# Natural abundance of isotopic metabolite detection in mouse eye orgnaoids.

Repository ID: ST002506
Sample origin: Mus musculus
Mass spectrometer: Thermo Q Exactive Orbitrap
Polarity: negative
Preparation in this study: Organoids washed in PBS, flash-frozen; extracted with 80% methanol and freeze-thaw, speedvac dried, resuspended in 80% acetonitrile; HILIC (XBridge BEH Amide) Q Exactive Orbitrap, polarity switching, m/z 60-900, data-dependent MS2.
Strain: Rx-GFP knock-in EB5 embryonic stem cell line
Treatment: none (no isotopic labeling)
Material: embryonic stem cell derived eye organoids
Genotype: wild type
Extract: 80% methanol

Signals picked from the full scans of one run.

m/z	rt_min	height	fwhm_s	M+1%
89.0153	12.66	9.2e4	29	-
781.0075	12.66	8.9e4	8	-
488.0889	12.66	7.2e4	18	-
149.0651	12.66	6.7e4	13	-
635.9655	12.68	1.8e5	13	-
466.1068	12.71	8.0e4	15	-
846.0389	12.71	6.7e4	27	-
89.0276	12.74	5.8e5	18	-
89.0019	12.74	3.0e5	11	-
362.0813	12.74	1.0e5	154	-
364.9793	12.74	6.6e4	29	-
364.9610	12.74	6.6e4	16	-
540.9995	12.74	4.5e4	10	-
140.9933	12.76	1.7e5	65	-
602.9771	12.76	9.2e4	45	-
89.0342	12.76	7.6e4	35	-
713.9759	12.79	1.4e5	89	-
788.4962	12.79	1.3e5	21	-
144.0667	12.79	1.1e5	21	-
294.1757	12.79	1.1e5	103	-
273.0103	12.79	8.1e4	21	-
305.1634	12.79	7.5e4	16	-
439.0196	12.79	5.2e4	37	-
828.9943	12.82	2.3e5	65	-
541.9785	12.82	7.0e4	19	-
376.9955	12.82	5.9e4	11	-
97.0416	12.82	5.4e4	8	-
165.0782	12.84	3.8e5	577	-
191.0196	12.84	3.3e5	26	-
162.0771	12.84	3.1e5	566	-
758.9731	12.84	2.3e5	34	-
92.9287	12.84	2.1e5	10	-
130.0506	12.84	1.8e5	6	-
136.0514	12.84	1.6e5	15	-
94.9258	12.84	1.2e5	5	-
180.0877	12.84	1.1e5	31	-
131.0846	12.84	9.3e4	130	-
776.5156	12.84	9.2e4	39	-
295.0049	12.84	8.4e4	27	-
123.0562	12.84	8.1e4	37	-
157.0121	12.84	6.8e4	21	-
95.0257	12.84	6.7e4	24	-
97.0274	12.84	5.9e4	23	-
611.0440	12.84	5.4e4	32	-
89.0027	12.87	3.4e5	6	-
89.1132	12.87	2.7e5	45	-
305.0399	12.87	2.4e5	47	-
223.0290	12.87	2.3e5	110	-
135.0677	12.87	1.4e5	76	-
880.0548	12.87	1.4e5	40	-
665.9871	12.87	1.2e5	11	-
294.9920	12.87	1.1e5	34	-
624.4866	12.87	9.5e4	61	-
561.9762	12.87	8.6e4	18	-
198.1501	12.87	7.3e4	13	-
260.9757	12.87	7.2e4	15	-
101.0614	12.87	5.8e4	39	-
116.0254	12.87	5.4e4	18	-
117.0687	12.87	4.5e4	15	-
114.0195	12.87	4.3e4	18	-
122.0223	12.90	5.1e5	131	-
717.9697	12.90	1.7e5	71	-
706.4915	12.90	1.3e5	8	-
140.9893	12.90	9.9e4	74	-
469.0638	12.90	9.8e4	21	-
177.1249	12.90	8.5e4	35	-
881.9797	12.90	8.2e4	24	-
718.4717	12.90	7.0e4	15	-
658.9780	12.90	6.9e4	19	-
897.5031	12.90	6.0e4	50	-
386.9936	12.90	6.0e4	11	-
89.0473	12.93	3.2e5	44	-
148.0712	12.93	1.2e5	145	-
136.0520	12.93	8.9e4	13	-
677.4712	12.93	6.7e4	11	-
227.2016	12.93	6.2e4	19	-
90.0311	12.93	6.0e4	13	-
119.0726	12.93	5.3e4	19	-
94.0395	12.93	5.2e4	32	-
140.9998	12.95	3.1e5	23	-
196.0727	12.95	1.3e5	53	-
334.0495	12.95	9.6e4	129	-
305.1669	12.95	9.4e4	18	-
132.9463	12.95	7.2e4	18	-
623.9850	12.98	2.6e5	66	-
762.9672	12.98	2.2e5	95	-
747.4920	12.98	1.1e5	65	101
688.9781	12.98	1.0e5	65	-
759.4752	12.98	9.8e4	35	-
766.9606	12.98	9.7e4	18	-
182.0128	12.98	9.1e4	79	-
710.9867	12.98	6.4e4	15	-
605.0034	12.98	6.3e4	34	-
141.0369	13.01	3.2e5	8	24
346.0194	13.01	3.0e5	102	-
142.9958	13.01	1.9e5	90	-
130.0507	13.01	1.8e5	11	-
89.0158	13.01	1.2e5	18	-
223.1090	13.01	1.0e5	39	-
594.9627	13.01	9.9e4	65	-
336.9706	13.01	6.8e4	15	-
121.0508	13.01	6.2e4	8	-
119.0251	13.01	4.9e4	13	-
74.0248	13.03	5.2e5	24	-
225.0242	13.03	4.1e5	160	-
142.0224	13.03	2.9e5	84	-
869.9980	13.03	1.2e5	92	-
140.0120	13.03	1.1e5	27	-
282.9754	13.03	6.6e4	37	-
142.0660	13.03	5.9e4	10	-
116.1053	13.03	5.6e4	19	-
657.5003	13.06	3.4e5	32	-
787.9940	13.06	1.9e5	76	-
647.9744	13.06	1.5e5	11	-
665.4868	13.06	1.3e5	68	-
858.0189	13.06	1.1e5	32	-
636.0457	13.06	8.7e4	27	-
304.8833	13.06	8.4e4	21	-
635.0176	13.06	8.2e4	79	-
202.0261	13.06	8.1e4	23	-
614.9888	13.09	2.1e5	32	-
82.0033	13.09	1.7e5	23	-
840.9786	13.09	1.3e5	13	-
144.0244	13.09	1.2e5	134	-
628.4808	13.09	1.2e5	16	-
118.0758	13.09	5.6e4	18	-
140.8423	13.11	3.2e5	23	-
347.0205	13.11	9.6e4	53	-
561.9777	13.11	8.9e4	16	-
583.4829	13.11	7.1e4	21	-
136.0405	13.11	6.6e4	16	-
448.0039	13.11	6.0e4	8	-
62.0213	13.11	5.1e4	15	-
91.0316	13.14	3.7e5	29	-
90.0477	13.14	1.3e5	24	-
107.0456	13.14	1.2e5	63	-
861.0027	13.14	1.2e5	39	-
357.0155	13.14	8.8e4	55	-
156.0668	13.14	8.3e4	24	-
79.4516	13.14	6.8e4	35	-
515.0137	13.14	6.7e4	18	-
171.0464	13.14	6.4e4	16	-
756.9812	13.14	4.2e4	11	-
425.0808	13.17	7.1e5	19	19
740.0068	13.17	4.0e5	69	-
592.0289	13.17	9.5e4	52	-
426.0224	13.17	9.2e4	32	-
88.9372	13.17	8.3e4	29	-
511.0264	13.17	8.2e4	60	-
209.9994	13.17	6.9e4	23	-
305.5839	13.17	6.6e4	26	-
829.9968	13.17	5.5e4	10	-
447.0624	13.19	4.6e5	18	19
862.0118	13.19	2.5e5	55	-
386.9998	13.19	2.1e5	15	-
885.9716	13.19	9.1e4	15	-
526.9882	13.19	9.0e4	102	-
326.0002	13.19	5.2e4	13	-
145.0793	13.22	8.3e4	15	-
822.0113	13.25	2.7e5	79	-
659.0042	13.25	1.1e5	81	-
125.0242	13.25	1.0e5	48	-
792.9893	13.25	9.0e4	29	-
148.0799	13.25	7.7e4	10	-
132.9463	13.25	6.2e4	15	-
553.0106	13.27	1.9e5	39	-
873.9924	13.27	1.8e5	26	-
810.0322	13.27	8.7e4	15	-
540.1027	13.27	6.8e4	19	-
658.9778	13.27	5.5e4	10	-
759.9759	13.27	4.9e4	10	-
117.2597	13.27	4.7e4	18	-
143.0235	13.30	7.8e5	189	-
594.9903	13.30	2.0e5	27	-
411.9911	13.30	1.7e5	60	-
576.9990	13.30	1.3e5	32	-
114.0655	13.30	1.3e5	157	-
304.9994	13.30	1.1e5	69	-
173.0321	13.30	8.3e4	44	-
458.0994	13.30	8.1e4	149	-
368.9767	13.30	7.6e4	11	-
119.0726	13.30	6.6e4	19	-
223.0085	13.33	3.0e5	186	-
428.0225	13.33	2.4e5	85	37
173.0535	13.33	2.0e5	186	-
116.0626	13.33	1.5e5	31	-
821.5091	13.33	1.4e5	45	-
243.0418	13.33	1.2e5	27	-
222.9308	13.33	1.1e5	87	-
221.0601	13.33	1.0e5	23	-
304.8788	13.33	1.0e5	18	-
374.0141	13.33	9.5e4	45	-
198.1500	13.33	8.4e4	44	-
135.0508	13.33	7.1e4	13	-
97.0273	13.33	6.5e4	39	-
136.0344	13.33	6.2e4	15	-
116.0458	13.33	5.1e4	8	-
141.1929	13.36	5.8e5	16	-
141.0381	13.36	2.7e5	21	-
90.0475	13.36	1.3e5	15	-
619.0228	13.36	8.7e4	47	-
800.4766	13.36	8.6e4	16	-
140.9273	13.36	8.4e4	189	-
500.0428	13.36	7.1e4	35	-
282.9754	13.36	6.9e4	39	-
114.0196	13.36	6.7e4	15	-
582.0466	13.36	5.3e4	11	-
129.0771	13.36	4.2e4	11	-
140.0121	13.38	1.8e5	21	-
316.0596	13.41	3.2e5	11	-
305.0412	13.41	2.8e5	58	-
698.5047	13.41	2.6e5	61	-
645.0190	13.41	1.9e5	42	-
292.0107	13.41	1.5e5	68	-
838.0511	13.41	1.4e5	61	-
626.0451	13.41	1.2e5	11	-
792.4892	13.41	1.2e5	45	-
469.0639	13.41	1.1e5	13	-
76.2576	13.41	1.1e5	144	-
587.4761	13.41	9.8e4	71	-
471.0342	13.44	6.9e5	107	-
553.0365	13.44	5.7e5	90	16
780.0067	13.44	4.7e5	65	-
61.2282	13.44	4.3e5	66	-
327.0504	13.44	3.9e5	16	26
727.0231	13.44	3.9e5	60	-
677.0953	13.44	2.4e5	16	-
739.5047	13.44	2.2e5	48	-
61.2273	13.44	2.2e5	44	-
217.1651	13.44	2.0e5	210	-
305.0085	13.44	2.0e5	32	-
575.4963	13.44	1.9e5	53	-
635.9938	13.44	1.7e5	55	-
70.3402	13.44	1.7e5	60	-
368.0526	13.44	1.7e5	10	-
92.9287	13.44	1.6e5	8	-
759.0993	13.44	1.6e5	15	-
655.1108	13.44	1.6e5	11	-
537.0157	13.44	1.2e5	53	-
306.0663	13.44	1.0e5	11	-
667.0455	13.44	9.8e4	8	-
585.0405	13.44	9.4e4	10	-
416.0527	13.44	7.6e4	10	-
798.0505	13.46	3.5e5	71	-
633.1283	13.46	2.1e5	15	-
850.5332	13.46	1.4e5	35	-
141.0423	13.46	1.1e5	55	-
841.1040	13.46	1.1e5	11	-
708.0480	13.46	1.1e5	16	-
611.1475	13.46	9.6e4	16	-
168.0666	13.46	9.3e4	35	-
180.0877	13.46	9.2e4	13	-
172.0980	13.46	8.0e4	37	-
554.4914	13.46	6.7e4	15	-
364.9613	13.46	6.5e4	32	-
118.0764	13.46	6.3e4	19	-
278.0620	13.46	6.2e4	60	-
606.9992	13.46	5.5e4	10	-
140.9734	13.49	6.6e5	10	-
780.5087	13.49	2.0e5	21	-
455.0137	13.49	1.5e5	65	-
456.0165	13.49	1.1e5	34	-
595.4917	13.49	8.0e4	44	-
336.2230	13.49	7.6e4	26	-
606.9705	13.49	7.1e4	19	-
810.0320	13.49	5.9e4	8	-
879.0515	13.52	5.8e5	76	-
768.0272	13.52	4.2e5	37	20
373.0109	13.52	3.0e5	144	-
291.0072	13.52	3.0e5	150	-
362.9816	13.52	2.0e5	66	-
493.9932	13.52	2.0e5	36	-
699.0046	13.52	1.6e5	56	-
252.0465	13.52	1.1e5	92	-
96.7594	13.52	8.8e4	126	-
636.0459	13.52	8.1e4	32	-
95.0258	13.52	7.9e4	16	-
149.0648	13.52	6.5e4	40	-
304.4604	13.52	5.5e4	15	-
90.0312	13.52	4.5e4	18	-
750.9867	13.54	3.1e5	66	-
223.0312	13.54	2.7e5	139	-
616.4995	13.54	2.4e5	56	48
82.0033	13.54	2.1e5	47	-
778.9977	13.54	2.0e5	84	-
545.9718	13.54	1.4e5	32	-
721.9631	13.54	1.1e5	19	-
608.9909	13.54	6.6e4	66	-
510.0248	13.57	2.3e5	68	-
727.5240	13.57	2.2e5	18	-
387.0000	13.57	1.9e5	16	-
809.5288	13.57	1.5e5	32	-
694.0091	13.57	1.2e5	23	-
305.1635	13.57	9.7e4	39	-
281.2486	13.57	8.7e4	77	-
79.4516	13.57	8.7e4	34	-
387.2292	13.57	6.8e4	56	-
121.0319	13.57	4.5e4	11	-
615.9980	13.60	7.1e5	71	16
141.0354	13.60	4.4e5	31	-
709.9829	13.60	3.3e5	66	-
575.9983	13.60	3.1e5	65	-
581.0434	13.60	2.3e5	131	-
663.0478	13.60	1.8e5	44	-
745.0521	13.60	1.1e5	89	-
472.0376	13.60	9.8e4	23	-
364.9797	13.60	7.7e4	11	-
177.1250	13.60	6.7e4	15	-
829.4959	13.60	6.7e4	23	-
135.0506	13.60	6.6e4	26	-
698.0026	13.62	7.4e5	53	-
591.0253	13.62	4.1e5	98	-
668.9795	13.62	3.5e5	65	-
717.0477	13.62	3.2e5	68	-
850.0315	13.62	2.6e5	53	-
844.9715	13.62	2.4e5	74	-
553.9894	13.62	2.3e5	19	-
832.9873	13.62	2.2e5	52	-
130.0935	13.62	1.5e5	18	-
155.0328	13.62	1.5e5	128	-
741.0091	13.62	1.3e5	63	-
781.0095	13.62	1.3e5	37	-
686.5235	13.62	1.2e5	68	-
676.9973	13.62	1.1e5	53	-
304.8786	13.62	1.0e5	11	-
833.4888	13.62	1.0e5	48	-
70.3390	13.62	9.8e4	39	-
79.4521	13.62	8.9e4	15	-
673.0295	13.62	8.7e4	50	-
706.9915	13.62	8.0e4	32	-
538.0186	13.62	6.1e4	19	-
809.0278	13.65	3.1e5	61	-
141.0291	13.65	2.8e5	23	-
263.9761	13.65	2.0e5	31	-
534.4928	13.65	1.4e5	45	-
799.0521	13.65	1.4e5	65	-
116.0626	13.65	1.3e5	23	-
862.5129	13.65	1.2e5	58	92
429.0242	13.65	8.5e4	19	-
729.9789	13.65	7.9e4	34	-
386.8207	13.65	7.6e4	21	-
89.0020	13.68	2.0e5	15	-
90.0475	13.68	1.0e5	15	-
101.0613	13.68	5.9e4	77	-
227.2015	13.68	5.0e4	23	-
92.9287	13.70	1.9e5	8	-
643.4840	13.70	1.2e5	15	-
605.0028	13.70	8.6e4	26	-
89.0149	13.70	6.1e4	29	-
713.9500	13.70	5.9e4	13	-
263.4750	13.73	7.7e5	37	-
141.1931	13.73	6.3e5	19	-
627.9784	13.73	3.1e5	61	-
141.0372	13.73	2.4e5	10	-
609.9637	13.73	1.9e5	31	-
710.4842	13.73	1.3e5	37	-
141.0655	13.73	1.3e5	24	-
602.4802	13.73	1.1e5	19	95
891.0310	13.73	9.8e4	40	-
840.9775	13.73	9.1e4	16	-
140.9983	13.76	3.9e5	32	-
686.0226	13.76	3.3e5	63	-
293.4855	13.76	2.9e5	32	-
696.9933	13.76	2.6e5	90	-
768.5283	13.76	1.7e5	35	-
264.0158	13.76	1.6e5	105	-
520.4764	13.76	1.2e5	18	62
561.4784	13.76	1.2e5	15	53
591.4885	13.76	1.0e5	13	-
136.0517	13.76	1.0e5	51	-
121.0408	13.76	1.0e5	113	-
438.4725	13.76	9.8e4	8	-
728.0250	13.76	9.2e4	24	-
145.0794	13.76	8.6e4	67	-
549.9515	13.76	8.5e4	21	-
684.4892	13.76	6.9e4	13	-
814.0235	13.76	6.9e4	29	-
533.9910	13.79	3.5e5	65	-
141.0275	13.79	3.2e5	116	-
791.9874	13.79	2.9e5	65	-
751.4882	13.79	2.1e5	37	-
223.0107	13.79	1.9e5	141	-
669.4812	13.79	1.6e5	18	-
803.9664	13.79	1.2e5	16	-
203.1496	13.79	1.1e5	10	-
223.1080	13.79	1.1e5	50	-
691.9688	13.79	9.9e4	28	-
305.1691	13.79	9.5e4	15	-
479.4733	13.79	8.7e4	18	-
304.8809	13.79	8.4e4	10	-
795.9565	13.79	8.3e4	10	-
658.9777	13.79	6.6e4	27	-
712.9670	13.79	6.4e4	16	-
256.2363	13.79	5.0e4	46	-
128.0046	13.81	4.3e5	13	-
168.0666	13.81	1.1e5	18	-
643.9812	13.81	9.2e4	15	-
136.0513	13.81	7.5e4	19	-
223.3704	13.81	5.9e4	13	-
788.4956	13.81	5.4e4	11	-
